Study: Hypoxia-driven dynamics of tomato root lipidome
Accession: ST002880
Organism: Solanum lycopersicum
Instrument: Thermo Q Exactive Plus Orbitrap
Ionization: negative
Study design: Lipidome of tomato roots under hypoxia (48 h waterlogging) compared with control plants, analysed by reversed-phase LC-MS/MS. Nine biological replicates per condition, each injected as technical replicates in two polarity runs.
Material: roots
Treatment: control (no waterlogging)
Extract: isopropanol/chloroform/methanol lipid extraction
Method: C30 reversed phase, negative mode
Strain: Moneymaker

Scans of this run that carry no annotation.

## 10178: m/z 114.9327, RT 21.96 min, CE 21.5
strong (>30%): 68.994 99.924 114.933
medium (5-30%): 71.059 71.063 97.930

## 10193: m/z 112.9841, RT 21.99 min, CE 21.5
strong (>30%): 68.994
medium (5-30%): 112.984

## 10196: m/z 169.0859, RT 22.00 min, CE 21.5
strong (>30%): 125.096 169.086
medium (5-30%): 71.049 76.878 86.896

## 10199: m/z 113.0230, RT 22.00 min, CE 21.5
strong (>30%): 68.994

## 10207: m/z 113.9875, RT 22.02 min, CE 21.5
strong (>30%): 68.994 69.998
medium (5-30%): 113.987
weak (<5%): 59.049 97.930

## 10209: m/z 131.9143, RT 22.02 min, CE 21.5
strong (>30%): 115.919
medium (5-30%): 70.994 70.998 99.924 100.932

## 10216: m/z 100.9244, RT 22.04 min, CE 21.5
strong (>30%): 100.924
medium (5-30%): 70.904
weak (<5%): 93.974

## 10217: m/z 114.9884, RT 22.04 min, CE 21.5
strong (>30%): 68.994 99.924
medium (5-30%): 51.950 68.029 97.930 114.988

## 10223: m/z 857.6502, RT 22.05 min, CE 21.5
strong (>30%): 71.210
medium (5-30%): 59.874 210.480 351.409 363.938 408.929

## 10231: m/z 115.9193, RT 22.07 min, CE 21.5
strong (>30%): 115.919
medium (5-30%): 99.924

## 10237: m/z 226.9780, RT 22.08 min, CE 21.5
strong (>30%): 112.984
medium (5-30%): 68.994

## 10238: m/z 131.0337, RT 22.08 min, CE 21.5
strong (>30%): 69.023 69.027 113.925
medium (5-30%): 54.068 85.064 87.044 99.924 131.034

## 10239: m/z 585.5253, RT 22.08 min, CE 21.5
strong (>30%): 585.526
medium (5-30%): 541.538
weak (<5%): 65.057 65.060 170.968 171.080 311.984

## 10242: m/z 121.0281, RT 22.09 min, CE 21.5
strong (>30%): 121.028
medium (5-30%): 70.839
weak (<5%): 70.843 78.607 83.452 86.769

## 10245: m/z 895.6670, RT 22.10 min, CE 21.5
strong (>30%): 69.072 141.914 164.851 210.865 219.240 244.097 317.774 377.404 674.856

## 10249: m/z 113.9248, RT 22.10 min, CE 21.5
strong (>30%): 68.994 69.998 113.925
medium (5-30%): 97.930

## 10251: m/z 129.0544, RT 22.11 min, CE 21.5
strong (>30%): 57.912 85.028 120.887

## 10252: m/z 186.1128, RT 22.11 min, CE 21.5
strong (>30%): 125.096 158.891 186.112
medium (5-30%): 54.980 59.075 141.904 142.897

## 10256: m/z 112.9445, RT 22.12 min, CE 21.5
strong (>30%): 68.994

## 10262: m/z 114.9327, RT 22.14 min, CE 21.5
strong (>30%): 68.994 99.924 114.933
medium (5-30%): 97.930
weak (<5%): 83.965

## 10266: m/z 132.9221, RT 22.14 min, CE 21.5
strong (>30%): 115.919
medium (5-30%): 100.932 116.919 132.922

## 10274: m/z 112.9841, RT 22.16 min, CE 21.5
strong (>30%): 68.994
medium (5-30%): 112.984

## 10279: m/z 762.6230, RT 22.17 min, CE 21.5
strong (>30%): 112.984
medium (5-30%): 68.994

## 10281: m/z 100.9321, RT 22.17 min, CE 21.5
strong (>30%): 100.932
medium (5-30%): 70.899

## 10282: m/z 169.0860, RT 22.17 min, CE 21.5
strong (>30%): 125.096 169.086
medium (5-30%): 71.049 82.939 125.059

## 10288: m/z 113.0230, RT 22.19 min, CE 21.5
strong (>30%): 68.994

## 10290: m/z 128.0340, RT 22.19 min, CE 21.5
strong (>30%): 71.028 71.032 128.034
medium (5-30%): 85.028

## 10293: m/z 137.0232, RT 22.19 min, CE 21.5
strong (>30%): 93.033 93.044 137.023
medium (5-30%): 66.024 118.886

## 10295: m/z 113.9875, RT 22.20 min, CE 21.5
strong (>30%): 68.994 69.998
medium (5-30%): 59.049 97.930 113.988

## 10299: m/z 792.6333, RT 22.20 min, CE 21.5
strong (>30%): 112.984
medium (5-30%): 68.994 70.996

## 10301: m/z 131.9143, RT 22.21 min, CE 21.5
strong (>30%): 115.919
medium (5-30%): 99.924
weak (<5%): 100.932

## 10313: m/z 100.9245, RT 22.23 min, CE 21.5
strong (>30%): 99.924 100.925 100.932
medium (5-30%): 100.944
weak (<5%): 100.966

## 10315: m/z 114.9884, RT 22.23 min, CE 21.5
strong (>30%): 68.994 99.924
medium (5-30%): 97.930
weak (<5%): 114.989

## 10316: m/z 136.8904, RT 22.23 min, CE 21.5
strong (>30%): 136.890
medium (5-30%): 93.033 93.044

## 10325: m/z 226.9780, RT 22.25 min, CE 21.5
strong (>30%): 112.984
medium (5-30%): 68.994

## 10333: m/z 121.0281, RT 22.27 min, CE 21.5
strong (>30%): 121.028
medium (5-30%): 70.846 70.850
weak (<5%): 57.779 60.311 82.350 102.647

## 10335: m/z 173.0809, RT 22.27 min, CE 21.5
strong (>30%): 111.080 173.081
medium (5-30%): 59.012 75.007 116.927 129.878 129.934

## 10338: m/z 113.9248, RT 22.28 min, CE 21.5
strong (>30%): 68.994 69.998 113.925
weak (<5%): 97.930

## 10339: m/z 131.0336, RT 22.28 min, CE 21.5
strong (>30%): 69.999 70.004 87.044 99.924 113.925
medium (5-30%): 85.064 131.034

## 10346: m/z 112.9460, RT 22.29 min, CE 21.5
strong (>30%): 68.994
